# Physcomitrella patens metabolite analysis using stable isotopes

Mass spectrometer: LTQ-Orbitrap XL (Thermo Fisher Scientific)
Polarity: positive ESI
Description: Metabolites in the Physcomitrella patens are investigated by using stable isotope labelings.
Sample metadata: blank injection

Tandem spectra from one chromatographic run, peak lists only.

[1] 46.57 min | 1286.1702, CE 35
strong (>30%): 527.946 635.433 764.617 1211.281

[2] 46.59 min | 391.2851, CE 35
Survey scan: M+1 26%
strong (>30%): 149.066
medium (5-30%): 167.061 259.923 260.791 279.066

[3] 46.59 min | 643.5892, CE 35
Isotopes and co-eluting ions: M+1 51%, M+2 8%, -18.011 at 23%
strong (>30%): 531.241 608.363 625.411
medium (5-30%): 291.336 363.371 371.197 372.214 397.414 405.144 421.032 471.317 472.547 473.440 545.548 585.663 595.991 624.287 626.738

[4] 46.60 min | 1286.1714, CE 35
strong (>30%): 1238.661

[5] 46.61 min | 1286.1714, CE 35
strong (>30%): 949.061 1225.963

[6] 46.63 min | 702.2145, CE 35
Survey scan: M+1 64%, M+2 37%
strong (>30%): 341.137 371.010 429.054 444.810 666.049 666.666
medium (5-30%): 207.120 223.001 267.111 281.111 297.030 355.108 589.034 589.641 683.115 684.151
weak (<5%): 503.133 685.318

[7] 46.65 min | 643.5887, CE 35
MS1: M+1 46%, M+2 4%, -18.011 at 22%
strong (>30%): 273.086 337.085 391.228 436.829 462.165 545.328 552.768 579.056 582.517 585.434 594.144 599.764 601.538 608.239 615.490 624.929 625.590 626.501

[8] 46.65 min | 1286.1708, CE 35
strong (>30%): 849.395 1169.207 1198.237

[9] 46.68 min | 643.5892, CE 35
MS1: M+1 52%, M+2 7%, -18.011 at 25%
strong (>30%): 313.273 361.057 484.017 593.908 601.985 607.250 625.376
medium (5-30%): 404.920 412.710 473.684 527.635 537.438 546.669 588.201 596.019 612.243 613.908 624.319

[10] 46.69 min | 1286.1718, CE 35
strong (>30%): 959.083

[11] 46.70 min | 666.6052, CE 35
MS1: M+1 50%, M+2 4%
strong (>30%): 487.037 498.382 554.146 609.695 625.412 630.474 634.651 647.473 648.698
medium (5-30%): 296.182 379.454 435.234 470.344 508.524 613.431 617.274 631.094 649.954

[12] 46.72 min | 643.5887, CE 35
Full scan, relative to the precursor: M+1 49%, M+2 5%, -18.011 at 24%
strong (>30%): 289.110 353.165 531.615 554.779 585.459 594.694 598.423 607.455 625.443 626.522
medium (5-30%): 311.167 349.245 471.432 530.758 548.991 555.499 596.989 624.525
